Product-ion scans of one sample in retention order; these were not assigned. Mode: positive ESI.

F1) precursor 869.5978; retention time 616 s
(226.955,0.19)
(232.910,0.08)
(252.976,0.21)
(254.994,0.18)
(270.980,0.09)
(387.027,0.10)
(459.065,0.09)
(511.124,0.16)
(583.248,0.29)
(585.244,0.09)
(655.274,0.10)
(656.272,0.08)
(669.292,0.13)
(725.346,0.08)
(767.359,1.00)
(768.366,0.28)
(769.362,0.17)
(851.448,0.09)
(853.459,0.09)
(865.617,0.08)
(866.629,0.13)
(867.432,0.08)

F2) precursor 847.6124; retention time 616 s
(230.991,0.48)
(249.004,0.27)
(341.207,0.27)
(349.238,0.38)
(350.243,0.24)
(351.242,0.23)
(353.269,0.73)
(485.200,0.26)
(575.244,0.25)
(583.251,0.86)
(584.256,0.38)
(587.464,0.82)
(588.471,0.32)
(603.453,0.22)
(604.453,0.19)
(635.421,0.21)
(715.380,0.34)
(783.516,0.24)
(813.473,1.00)
(814.483,0.86)
(815.484,0.33)
(829.470,0.56)

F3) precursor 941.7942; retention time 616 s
(164.916,0.36)
(226.950,0.54)
(232.948,0.55)
(286.904,0.38)
(405.033,0.46)
(437.246,0.36)
(442.848,0.41)
(456.848,0.42)
(460.057,0.43)
(522.597,1.00)
(560.493,0.45)
(563.461,0.45)
(613.256,0.36)
(645.551,0.42)
(655.262,0.42)
(764.435,0.37)
(767.347,0.61)
(768.356,0.56)
(769.377,0.42)
(777.065,0.39)
(892.449,0.66)
(893.445,0.37)

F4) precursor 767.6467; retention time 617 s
(147.115,0.08)
(158.967,0.08)
(220.926,0.08)
(226.950,0.31)
(243.056,0.08)
(263.131,0.08)
(313.270,0.11)
(349.234,0.07)
(362.925,0.11)
(430.907,0.10)
(476.325,0.08)
(497.307,0.26)
(498.906,0.10)
(508.575,0.07)
(511.291,0.08)
(522.614,0.07)
(566.697,0.07)
(605.486,0.11)
(606.469,0.07)
(673.604,0.08)
(730.455,0.08)
(765.546,1.00)

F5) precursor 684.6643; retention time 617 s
(145.059,0.54)
(157.983,0.54)
(215.873,0.55)
(217.106,0.63)
(226.955,1.00)
(227.121,0.55)
(243.121,0.63)
(252.877,0.57)
(268.944,0.63)
(362.925,0.82)
(382.351,0.69)
(421.784,0.62)
(430.927,0.80)
(437.317,0.88)
(564.292,0.58)
(598.341,0.62)
(640.409,0.55)
(646.431,0.63)
(669.524,0.94)
(681.524,0.57)
(682.361,0.55)
(682.615,0.58)

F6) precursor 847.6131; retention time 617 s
(226.954,0.11)
(230.993,0.35)
(313.281,0.12)
(331.224,0.11)
(349.232,0.12)
(353.266,0.13)
(362.930,0.12)
(579.280,0.11)
(583.250,0.29)
(587.464,0.47)
(588.464,0.16)
(603.459,0.12)
(715.366,0.28)
(716.366,0.12)
(783.515,0.12)
(813.479,1.00)
(814.480,0.57)
(815.486,0.21)
(816.482,0.12)
(829.472,0.36)
(830.478,0.25)
(831.470,0.11)

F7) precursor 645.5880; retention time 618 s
(160.095,0.83)
(221.147,0.83)
(232.904,0.65)
(240.892,0.69)
(252.886,0.67)
(263.906,0.72)
(306.895,1.00)
(430.934,0.74)
(442.864,0.87)
(443.861,0.70)
(467.531,0.65)
(505.230,0.82)
(531.231,0.67)
(576.764,0.65)
(579.123,0.65)
(596.302,0.69)
(614.680,0.65)
(636.425,0.80)
(641.956,0.82)
(643.065,0.69)
(643.341,0.98)
(643.429,0.82)

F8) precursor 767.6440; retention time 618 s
(137.051,0.05)
(200.976,0.05)
(209.906,0.05)
(226.950,0.14)
(227.121,0.05)
(234.787,0.04)
(313.267,0.06)
(343.143,0.04)
(362.920,0.09)
(375.239,0.05)
(400.010,0.05)
(497.307,0.08)
(498.316,0.05)
(498.904,0.07)
(511.276,0.06)
(523.603,0.05)
(566.890,0.05)
(569.679,0.04)
(577.558,0.06)
(595.205,0.07)
(742.079,0.05)
(765.546,1.00)

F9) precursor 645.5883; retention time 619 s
(158.962,0.48)
(217.904,0.48)
(226.949,0.79)
(265.901,0.49)
(314.267,0.48)
(340.846,0.51)
(362.938,0.52)
(410.853,0.48)
(436.833,0.52)
(439.165,0.54)
(443.861,0.58)
(454.850,0.57)
(541.221,0.49)
(576.401,0.48)
(611.949,0.57)
(614.877,0.51)
(642.295,0.65)
(642.481,1.00)
(642.926,0.66)
(643.421,0.58)
(643.893,0.53)
(643.943,0.52)

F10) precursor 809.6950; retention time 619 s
(140.085,0.38)
(146.114,0.34)
(169.128,0.29)
(195.139,0.29)
(226.949,0.43)
(312.910,0.29)
(313.270,1.00)
(314.189,0.31)
(325.238,0.51)
(362.913,0.29)
(465.257,0.29)
(466.531,0.33)
(519.063,0.29)
(541.731,0.31)
(563.462,0.78)
(565.485,0.35)
(581.479,0.55)
(628.403,0.34)
(681.418,0.35)
(789.452,0.40)
(806.732,0.42)
(807.527,0.55)

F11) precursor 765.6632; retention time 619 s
(226.948,0.75)
(235.208,0.46)
(239.228,0.27)
(288.933,0.27)
(320.885,0.24)
(336.930,0.24)
(352.906,0.23)
(367.252,0.29)
(430.920,0.62)
(495.568,0.24)
(497.309,0.65)
(498.305,0.60)
(499.307,0.24)
(509.244,0.25)
(509.276,0.24)
(522.600,1.00)
(552.872,0.23)
(566.884,0.38)
(601.884,0.28)
(652.440,0.25)
(656.273,0.33)
(763.523,0.45)

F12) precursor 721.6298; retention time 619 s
(158.959,0.47)
(164.918,0.48)
(232.904,0.67)
(243.938,0.39)
(285.193,0.48)
(300.900,0.38)
(325.241,0.39)
(336.926,0.39)
(458.819,0.38)
(466.524,0.38)
(495.582,0.37)
(522.592,0.45)
(535.473,0.39)
(570.924,0.39)
(577.434,0.43)
(595.714,0.47)
(674.289,0.40)
(685.430,0.49)
(718.824,1.00)
(718.930,0.38)
(719.495,0.60)
(719.825,0.94)

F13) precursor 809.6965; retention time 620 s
(239.233,0.35)
(251.203,0.39)
(313.273,0.88)
(314.843,0.36)
(321.855,0.34)
(325.234,0.46)
(326.231,0.57)
(333.069,0.34)
(337.928,0.37)
(380.840,0.34)
(461.099,0.34)
(521.270,0.42)
(539.297,0.39)
(539.330,0.36)
(563.462,1.00)
(564.465,0.58)
(566.928,0.37)
(581.475,0.64)
(672.751,0.34)
(789.481,0.50)
(806.621,0.40)
(807.535,0.62)

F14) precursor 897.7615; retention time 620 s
(147.079,0.49)
(209.074,0.51)
(226.950,1.00)
(252.978,0.53)
(288.926,0.47)
(289.105,0.54)
(394.797,0.47)
(398.233,0.49)
(475.065,0.52)
(475.894,0.47)
(490.328,0.46)
(490.871,0.47)
(494.570,0.63)
(500.320,0.63)
(522.591,0.51)
(558.854,0.48)
(692.754,0.46)
(763.477,0.48)
(765.513,0.47)
(767.345,0.77)
(767.921,0.49)
(883.241,0.59)

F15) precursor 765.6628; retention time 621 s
(127.042,0.31)
(218.919,0.25)
(226.952,0.81)
(229.039,0.24)
(235.209,0.24)
(239.234,0.35)
(243.084,0.24)
(252.870,0.30)
(265.963,0.25)
(271.158,0.24)
(320.265,0.24)
(362.921,0.52)
(394.983,0.24)
(430.902,0.24)
(430.935,0.24)
(490.888,0.43)
(497.313,1.00)
(498.310,0.26)
(511.290,0.39)
(522.591,0.39)
(597.256,0.32)
(763.528,0.73)

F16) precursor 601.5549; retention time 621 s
(108.059,0.27)
(132.079,0.30)
(142.939,0.50)
(158.967,0.19)
(214.151,0.19)
(226.951,0.50)
(227.799,0.22)
(244.205,0.16)
(264.258,0.17)
(308.889,0.19)
(346.239,0.17)
(363.923,0.25)
(517.460,0.16)
(523.280,1.00)
(524.292,0.16)
(527.321,0.17)
(584.468,0.22)
(598.396,0.30)
(599.353,0.23)
(599.461,0.20)
(599.880,0.18)
(601.550,0.28)

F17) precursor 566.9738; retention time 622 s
(142.938,1.00)
(144.936,0.07)
(158.102,0.07)
(158.963,0.15)
(160.955,0.07)
(226.950,0.22)
(287.143,0.07)
(301.180,0.07)
(313.270,0.08)
(314.281,0.07)
(327.272,0.07)
(362.923,0.37)
(407.287,0.07)
(426.813,0.07)
(430.916,0.20)
(434.457,0.08)
(498.923,0.08)
(523.284,0.44)
(524.292,0.19)
(532.764,0.07)
(541.288,0.08)
(564.637,0.09)

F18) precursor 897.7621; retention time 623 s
(182.967,0.66)
(226.951,1.00)
(228.960,0.58)
(232.904,0.80)
(314.278,0.56)
(339.195,0.60)
(362.917,0.99)
(390.869,0.62)
(407.873,0.56)
(470.781,0.56)
(494.564,0.72)
(495.569,0.90)
(498.899,0.70)
(511.164,0.53)
(556.744,0.53)
(560.879,0.53)
(562.591,0.58)
(562.719,0.53)
(761.856,0.53)
(767.367,0.85)
(856.449,0.63)
(890.181,0.67)

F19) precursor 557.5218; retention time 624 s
(158.962,0.70)
(175.110,0.96)
(284.905,0.66)
(293.163,0.74)
(305.155,0.81)
(420.061,0.75)
(424.129,0.66)
(458.329,0.77)
(485.901,0.89)
(489.298,0.87)
(495.467,0.70)
(517.442,0.74)
(519.830,0.72)
(524.870,1.00)
(553.893,0.75)
(553.935,0.94)
(554.374,0.87)
(554.867,0.55)
(555.355,0.68)

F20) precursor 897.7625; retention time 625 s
(90.975,0.41)
(142.936,0.44)
(158.960,0.53)
(191.110,0.34)
(226.950,1.00)
(232.091,0.38)
(257.097,0.36)
(326.827,0.40)
(350.798,0.35)
(390.197,0.35)
(400.835,0.36)
(445.281,0.41)
(453.804,0.39)
(480.559,0.58)
(496.567,0.59)
(513.183,0.36)
(537.064,0.35)
(732.672,0.40)
(832.003,0.43)
(852.453,0.38)
(878.464,0.39)
(895.504,0.36)

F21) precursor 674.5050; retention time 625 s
(125.938,0.82)
(173.096,0.57)
(184.887,0.49)
(200.951,0.66)
(226.952,0.88)
(289.163,0.55)
(303.146,0.57)
(331.180,0.64)
(362.081,0.57)
(399.136,0.51)
(494.688,0.55)
(518.250,1.00)
(518.321,0.60)
(519.418,0.65)
(578.229,0.57)
(606.298,0.51)
(642.925,0.54)
(646.826,0.53)
(656.387,0.70)
(657.388,0.70)
(658.424,0.59)
(661.561,0.52)

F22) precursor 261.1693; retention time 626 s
(184.938,0.71)
(189.858,0.88)
(219.096,0.55)
(236.288,0.76)
(258.718,0.82)
(259.150,1.00)

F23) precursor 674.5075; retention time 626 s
(125.937,1.00)
(155.076,0.40)
(158.962,0.39)
(225.001,0.37)
(226.953,0.38)
(262.902,0.44)
(274.179,0.35)
(336.073,0.38)
(358.271,0.60)
(375.259,0.37)
(390.173,0.38)
(452.220,0.39)
(472.909,0.35)
(478.216,0.36)
(518.243,0.47)
(539.283,0.47)
(543.155,0.38)
(579.254,0.35)
(633.393,0.38)
(656.383,0.61)
(672.412,0.35)
(672.528,0.39)

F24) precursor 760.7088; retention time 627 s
(129.986,0.30)
(164.918,0.26)
(183.064,0.26)
(194.995,0.25)
(209.120,0.34)
(226.949,0.24)
(234.188,0.24)
(259.086,0.30)
(289.235,0.26)
(403.249,0.26)
(410.455,0.29)
(492.518,0.28)
(497.307,0.48)
(508.590,0.25)
(522.595,1.00)
(534.526,0.26)
(567.972,0.26)
(675.915,0.28)
(723.994,0.31)
(757.024,0.29)
(757.501,0.27)
(757.567,0.34)

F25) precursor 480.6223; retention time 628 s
(205.190,0.54)
(206.198,0.51)
(229.270,0.65)
(242.291,0.51)
(256.298,1.00)
(271.315,0.47)
(276.947,0.44)
(330.709,0.46)
(343.128,0.57)
(367.821,0.45)
(385.243,0.49)
(394.272,0.56)
(395.799,0.46)
(434.213,0.50)
(465.524,0.70)
(478.412,0.50)
(478.498,0.37)
(478.538,0.56)

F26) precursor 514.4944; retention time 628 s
(142.940,0.63)
(147.079,0.93)
(185.127,0.63)
(227.253,0.62)
(244.924,0.58)
(284.818,0.60)
(285.133,0.65)
(286.314,0.63)
(289.800,0.63)
(299.195,0.77)
(307.311,0.82)
(318.800,0.67)
(369.181,0.72)
(378.822,0.60)
(379.775,0.62)
(469.341,0.72)
(474.461,0.92)
(479.039,0.70)
(501.541,0.68)
(511.367,0.80)
(511.588,1.00)
(512.206,0.77)

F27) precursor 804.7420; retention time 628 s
(111.113,0.33)
(123.938,0.26)
(158.964,0.34)
(164.109,0.28)
(164.919,0.24)
(193.121,0.24)
(219.140,0.27)
(226.950,1.00)
(251.205,0.24)
(289.180,0.28)
(310.851,0.25)
(312.844,0.24)
(325.238,0.30)
(331.288,0.27)
(362.925,0.24)
(380.828,0.26)
(430.911,0.24)
(563.462,0.37)
(669.179,0.26)
(733.533,0.26)
(737.485,0.38)
(767.299,0.26)

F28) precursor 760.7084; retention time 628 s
(133.087,0.31)
(155.003,0.36)
(163.114,0.32)
(221.163,0.34)
(242.926,0.30)
(279.220,0.30)
(291.201,0.29)
(294.969,0.32)
(344.789,0.34)
(424.330,0.31)
(490.871,0.31)
(498.289,0.31)
(522.600,1.00)
(523.600,0.39)
(566.810,0.31)
(592.286,0.34)
(756.565,0.30)
(756.992,0.29)
(757.034,0.57)
(757.611,0.31)
(758.855,0.34)
(759.074,0.29)

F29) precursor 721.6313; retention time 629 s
(84.946,0.46)
(107.087,0.53)
(111.042,0.46)
(147.086,0.47)
(158.963,0.46)
(164.916,0.46)
(170.092,0.50)
(226.956,0.75)
(332.855,0.50)
(400.827,0.62)
(460.309,0.59)
(466.533,0.46)
(473.904,0.44)
(578.984,0.50)
(595.378,0.51)
(640.942,0.49)
(658.403,0.49)
(676.612,0.45)
(687.443,0.45)
(718.812,0.86)
(719.499,0.78)
(719.812,1.00)

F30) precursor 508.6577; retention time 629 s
(158.961,0.62)
(178.117,0.59)
(242.306,0.58)
(243.298,0.52)
(275.276,0.59)
(277.099,0.58)
(284.287,0.59)
(285.298,0.49)
(289.356,0.72)
(306.894,0.76)
(308.900,0.44)
(360.329,0.49)
(395.221,0.57)
(409.229,0.65)
(442.048,0.61)
(442.877,0.56)
(453.776,1.00)
(464.515,0.46)
(475.317,0.49)
(506.460,0.48)
(506.518,0.89)
(506.567,0.56)

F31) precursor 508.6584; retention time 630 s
(184.167,0.44)
(226.955,0.44)
(229.096,0.44)
(242.947,0.44)
(256.305,0.54)
(260.099,0.44)
(278.190,0.44)
(294.945,0.63)
(306.899,1.00)
(331.165,0.43)
(357.422,0.57)
(363.779,0.48)
(371.154,0.80)
(420.428,0.43)
(425.015,0.47)
(427.278,0.52)
(439.176,0.46)
(471.815,0.52)
(474.311,0.48)
(506.321,0.46)
(506.556,0.48)
(508.666,0.53)

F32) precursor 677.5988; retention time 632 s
(225.003,0.28)
(226.952,0.28)
(240.997,0.14)
(266.014,0.19)
(316.225,0.20)
(358.268,0.23)
(359.268,0.24)
(372.246,0.16)
(407.220,0.14)
(411.111,0.15)
(461.212,0.15)
(518.249,1.00)
(519.257,0.23)
(520.253,0.19)
(551.373,0.14)
(611.429,0.15)
(657.392,0.15)
(658.412,0.20)
(659.413,0.18)
(674.400,0.81)
(675.404,0.58)
(675.475,0.33)

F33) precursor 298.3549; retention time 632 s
(69.997,0.31)
(115.962,0.31)
(158.969,0.37)
(160.973,0.39)
(184.889,1.00)
(186.891,0.35)
(215.876,0.30)
(257.247,0.28)
(276.003,0.35)

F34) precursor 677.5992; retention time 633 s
(125.935,0.34)
(127.928,0.11)
(170.093,0.12)
(199.092,0.23)
(200.953,0.12)
(226.953,0.12)
(227.920,0.11)
(249.897,0.16)
(266.007,0.15)
(294.035,0.19)
(320.853,0.11)
(358.269,0.37)
(399.199,0.11)
(436.275,0.18)
(461.209,0.12)
(517.258,0.19)
(518.252,0.73)
(519.254,0.18)
(520.258,0.15)
(535.326,0.16)
(674.400,1.00)
(675.406,0.52)

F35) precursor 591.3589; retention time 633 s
(142.941,0.11)
(145.102,0.08)
(164.919,1.00)
(165.919,0.08)
(166.924,0.13)
(199.096,0.08)
(210.925,0.27)
(250.890,0.10)
(252.872,0.19)
(320.867,0.08)
(364.964,0.08)
(388.850,0.22)
(458.871,0.09)
(494.569,0.09)
(523.280,0.08)
(525.299,0.09)
(526.289,0.08)
(554.390,0.08)
(588.410,0.16)
(589.393,0.08)
(589.444,0.59)
(589.746,0.10)

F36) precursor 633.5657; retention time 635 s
(144.075,0.15)
(155.067,0.21)
(158.962,0.48)
(164.919,0.32)
(200.105,0.13)
(210.816,0.17)
(210.925,0.22)
(226.951,1.00)
(266.866,0.14)
(294.940,0.36)
(303.312,0.14)
(313.277,0.15)
(362.925,0.85)
(382.907,0.13)
(430.911,0.91)
(498.904,0.33)
(507.331,0.20)
(571.610,0.13)
(598.414,0.15)
(601.993,0.13)
(619.243,0.13)
(631.455,0.15)

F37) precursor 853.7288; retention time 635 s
(174.031,0.32)
(221.234,0.35)
(226.952,0.77)
(273.177,0.47)
(288.926,0.30)
(309.978,0.32)
(371.179,0.30)
(375.363,0.47)
(383.149,0.32)
(389.854,0.33)
(510.850,0.32)
(554.872,0.33)
(576.516,0.34)
(583.249,0.82)
(613.256,0.36)
(640.756,0.33)
(646.818,0.33)
(778.388,0.32)
(815.490,0.42)
(848.848,0.39)
(851.450,1.00)
(851.586,0.39)

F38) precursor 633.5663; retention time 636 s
(113.055,0.17)
(155.064,0.23)
(158.964,0.25)
(164.918,0.54)
(214.116,0.13)
(216.094,0.13)
(226.951,0.66)
(226.983,0.14)
(227.145,0.18)
(259.117,0.15)
(286.246,0.14)
(289.152,0.15)
(362.925,0.91)
(430.913,1.00)
(431.922,0.16)
(498.900,0.15)
(507.324,0.17)
(536.472,0.15)
(566.883,0.23)
(616.386,0.14)
(630.740,0.15)
(631.447,0.33)

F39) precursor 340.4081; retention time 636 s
(195.156,0.91)
(198.215,0.68)
(212.199,0.86)
(273.950,0.71)
(296.190,0.75)
(296.292,1.00)
(303.301,0.68)
(338.334,0.66)

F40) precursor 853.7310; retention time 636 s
(164.929,0.23)
(226.955,0.83)
(243.937,0.21)
(301.208,0.20)
(306.899,0.20)
(316.157,0.18)
(362.929,0.32)
(371.256,0.19)
(378.893,0.21)
(437.266,0.20)
(467.530,0.21)
(494.557,0.19)
(566.908,0.18)
(583.254,0.39)
(634.850,0.20)
(647.457,0.19)
(648.810,0.21)
(656.400,0.19)
(717.342,0.20)
(788.813,0.18)
(816.051,0.19)
(851.457,1.00)

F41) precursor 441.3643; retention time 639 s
(90.977,0.18)
(101.007,0.20)
(158.963,0.25)
(226.952,0.20)
(306.896,0.31)
(315.156,0.19)
(316.331,0.19)
(325.310,0.20)
(371.164,0.19)
(371.256,0.18)
(372.164,0.20)
(385.270,0.25)
(406.223,0.22)
(425.412,0.18)
(437.795,0.19)
(438.244,0.17)
(438.378,0.22)
(438.501,1.00)
(438.782,0.17)
(439.135,0.25)
(439.257,0.27)
(439.506,0.91)

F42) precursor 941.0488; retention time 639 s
(125.938,0.05)
(148.925,0.05)
(158.964,0.06)
(226.950,0.19)
(232.947,0.05)
(270.320,0.07)
(288.987,0.06)
(371.156,0.05)
(403.015,0.06)
(449.059,0.06)
(495.576,0.07)
(498.908,0.06)
(522.596,1.00)
(523.601,0.41)
(523.659,0.06)
(524.605,0.06)
(567.890,0.06)
(583.244,0.06)
(634.868,0.08)
(702.863,0.08)
(828.801,0.05)
(938.461,0.05)

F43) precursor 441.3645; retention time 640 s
(156.080,0.27)
(158.962,0.32)
(171.002,0.28)
(184.913,0.24)
(199.079,0.30)
(273.171,0.33)
(275.115,0.34)
(308.895,0.31)
(345.325,0.25)
(371.170,0.82)
(372.173,0.37)
(382.977,0.28)
(389.709,0.29)
(406.220,0.34)
(407.211,0.27)
(427.093,0.27)
(438.500,1.00)
(438.787,0.28)
(439.161,0.25)
(439.279,0.43)
(439.308,0.46)
(439.508,0.98)

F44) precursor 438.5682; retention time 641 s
(214.216,0.72)
(254.858,0.44)
(329.245,0.44)
(357.159,0.46)
(371.163,1.00)
(372.161,0.49)
(394.869,0.43)
(406.219,0.43)
(419.233,0.52)
(419.388,0.44)
(436.285,0.50)
(436.455,0.49)

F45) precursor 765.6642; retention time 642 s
(217.126,0.22)
(226.949,0.85)
(236.051,0.22)
(271.158,0.26)
(283.975,0.22)
(306.895,0.26)
(362.923,0.42)
(430.918,0.24)
(481.541,0.24)
(488.857,0.24)
(492.892,0.25)
(498.903,0.37)
(510.341,0.23)
(522.596,1.00)
(523.595,0.40)
(524.596,0.25)
(566.887,0.26)
(626.945,0.22)
(634.876,0.48)
(702.858,0.23)
(726.387,0.31)
(763.523,0.27)

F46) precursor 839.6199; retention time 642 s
(158.959,0.35)
(226.950,1.00)
(227.952,0.11)
(294.945,0.12)
(362.849,0.10)
(362.934,0.17)
(420.383,0.11)
(426.854,0.13)
(441.295,0.19)
(466.219,0.11)
(490.231,0.11)
(498.899,0.27)
(553.246,0.11)
(566.818,0.11)
(566.888,0.43)
(583.251,0.23)
(597.270,0.11)
(634.864,0.14)
(656.400,0.10)
(702.868,0.12)
(770.847,0.16)
(837.565,0.23)

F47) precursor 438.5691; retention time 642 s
(214.254,0.99)
(234.236,0.60)
(237.086,0.57)
(295.067,0.66)
(358.035,0.49)
(371.161,1.00)
(385.801,0.43)
(394.275,0.43)
(436.459,0.54)

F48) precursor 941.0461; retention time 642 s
(142.942,0.06)
(158.962,0.07)
(226.950,0.07)
(310.893,0.05)
(329.024,0.05)
(358.273,0.05)
(378.894,0.05)
(401.057,0.05)
(416.865,0.05)
(430.914,0.06)
(437.191,0.06)
(451.017,0.06)
(520.587,0.09)
(522.595,1.00)
(522.729,0.05)
(523.602,0.39)
(524.604,0.14)
(525.602,0.07)
(602.246,0.05)
(611.497,0.05)
(767.355,0.07)
(768.367,0.05)

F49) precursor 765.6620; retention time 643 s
(158.958,0.51)
(159.974,0.44)
(162.938,0.43)
(194.936,0.43)
(195.008,0.41)
(226.952,1.00)
(229.138,0.43)
(264.931,0.39)
(345.247,0.49)
(348.196,0.40)
(376.249,0.39)
(430.913,0.56)
(441.303,0.47)
(451.288,0.39)
(498.900,0.42)
(523.601,0.54)
(560.515,0.39)
(677.382,0.39)
(737.142,0.42)
(743.369,0.41)
(762.728,0.40)
(763.538,0.58)

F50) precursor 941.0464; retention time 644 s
(158.964,0.05)
(226.953,0.15)
(257.000,0.05)
(294.941,0.06)
(325.234,0.05)
(347.031,0.06)
(367.286,0.05)
(400.412,0.06)
(425.305,0.05)
(430.918,0.05)
(522.594,1.00)
(523.599,0.52)
(524.604,0.14)
(525.407,0.06)
(568.909,0.07)
(646.839,0.06)
(730.350,0.06)
(764.382,0.08)
(768.344,0.06)
(828.806,0.05)
(892.475,0.07)
(914.226,0.06)

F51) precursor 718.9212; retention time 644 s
(90.973,0.71)
(139.069,0.61)
(147.038,0.72)
(200.093,0.58)
(232.900,0.68)
(247.199,0.59)
(277.234,0.77)
(294.872,0.64)
(304.196,0.78)
(314.267,0.68)
(321.161,0.59)
(331.179,0.88)
(335.762,0.58)
(382.175,0.61)
(480.546,0.80)
(635.396,0.61)
(647.429,0.99)
(683.061,0.65)
(686.409,0.64)
(715.135,0.67)
(715.375,0.68)
(716.798,1.00)

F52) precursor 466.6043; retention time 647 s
(124.005,0.39)
(141.050,0.40)
(197.974,0.36)
(226.953,1.00)
(240.272,0.38)
(242.123,0.39)
(242.286,0.71)
(269.029,0.38)
(276.179,0.40)
(329.076,0.35)
(332.813,0.37)
(348.851,0.45)
(352.806,0.39)
(362.920,0.35)
(389.705,0.37)
(393.028,0.36)
(414.447,0.41)
(461.877,0.36)
(463.309,0.66)
(463.780,0.47)
(464.269,0.41)
(464.311,0.39)

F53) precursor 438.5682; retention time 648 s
(168.141,0.50)
(178.122,0.31)
(214.251,1.00)
(216.921,0.31)
(242.284,0.31)
(268.308,0.40)
(300.980,0.30)
(301.181,0.33)
(315.159,0.38)
(315.186,0.31)
(321.866,0.33)
(326.144,0.39)
(344.150,0.31)
(371.155,0.25)
(371.283,0.31)
(395.110,0.40)
(436.198,0.36)
(436.285,0.34)
(436.341,0.35)

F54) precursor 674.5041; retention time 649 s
(125.934,0.26)
(167.973,0.10)
(199.094,0.10)
(226.949,0.17)
(304.257,0.11)
(358.277,0.12)
(404.918,0.10)
(406.194,0.12)
(477.246,0.21)
(495.241,0.10)
(502.221,1.00)
(502.312,0.09)
(503.225,0.52)
(504.220,0.09)
(505.221,0.10)
(518.249,0.51)
(519.260,0.23)
(640.456,0.28)
(641.455,0.09)
(656.386,0.17)
(658.419,0.11)
(659.411,0.10)

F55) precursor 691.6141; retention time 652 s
(125.013,0.68)
(129.988,0.74)
(158.962,0.57)
(216.927,0.61)
(226.954,1.00)
(256.188,0.62)
(299.925,0.58)
(319.162,0.70)
(353.790,0.71)
(362.923,0.77)
(369.108,0.61)
(417.113,0.64)
(480.545,0.90)
(485.305,0.62)
(488.766,0.67)
(488.850,0.59)
(488.880,0.96)
(490.960,1.00)
(497.268,0.59)
(522.616,0.72)
(608.878,0.59)
(672.927,0.71)

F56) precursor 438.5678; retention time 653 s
(74.062,0.58)
(105.072,0.54)
(197.202,0.45)
(214.251,0.84)
(215.260,0.40)
(252.880,0.45)
(326.054,0.44)
(346.795,0.45)
(357.148,0.42)
(371.159,1.00)
(372.162,0.51)
(372.216,0.53)
(430.754,0.42)
(432.912,0.49)
(436.156,0.60)
(436.300,0.43)

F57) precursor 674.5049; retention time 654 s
(125.935,0.40)
(158.968,0.07)
(245.002,0.06)
(270.962,0.06)
(322.074,0.07)
(343.047,0.06)
(376.316,0.07)
(406.197,0.14)
(420.184,0.07)
(477.254,0.06)
(478.246,0.06)
(502.219,1.00)
(503.225,0.57)
(504.216,0.06)
(505.230,0.07)
(519.273,0.06)
(532.261,0.07)
(640.449,0.16)
(640.945,0.15)
(656.387,0.08)
(657.400,0.11)
(670.683,0.07)

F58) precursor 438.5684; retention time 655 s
(119.082,0.86)
(168.961,0.86)
(169.183,0.67)
(212.235,0.67)
(214.266,0.72)
(242.281,0.91)
(243.283,0.96)
(285.268,1.00)
(352.878,0.74)
(371.173,0.49)
(389.176,0.70)
(397.135,0.72)
(413.367,0.63)
(413.828,0.79)

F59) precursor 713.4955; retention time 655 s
(145.959,0.45)
(180.954,0.47)
(183.097,0.44)
(185.130,0.51)
(226.950,0.82)
(236.138,0.53)
(270.987,0.45)
(289.018,0.45)
(313.274,0.40)
(345.034,1.00)
(427.189,0.46)
(430.911,0.40)
(438.317,0.41)
(459.315,0.41)
(464.495,0.40)
(501.235,0.44)
(510.909,0.38)
(533.064,0.38)
(554.756,0.41)
(570.261,0.38)
(711.370,0.65)
(711.752,0.42)

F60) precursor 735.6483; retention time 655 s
(148.923,0.39)
(158.969,0.72)
(203.061,0.26)
(210.132,0.28)
(213.108,0.28)
(226.952,1.00)
(294.935,0.30)
(298.308,0.27)
(321.235,0.36)
(362.924,0.36)
(363.935,0.27)
(430.901,0.27)
(480.546,0.38)
(494.569,0.30)
(498.902,0.27)
(522.594,0.51)
(523.632,0.32)
(614.149,0.29)
(650.354,0.27)
(667.426,0.28)
(670.437,0.34)
(733.547,0.78)

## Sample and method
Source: Cyanobacteria
Mass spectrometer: maXis
Preparation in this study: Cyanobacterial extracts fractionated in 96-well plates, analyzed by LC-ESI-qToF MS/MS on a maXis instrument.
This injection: method: LC-ESI-qToF MS/MS, maXis
Study: Cyanobacteria
Accession: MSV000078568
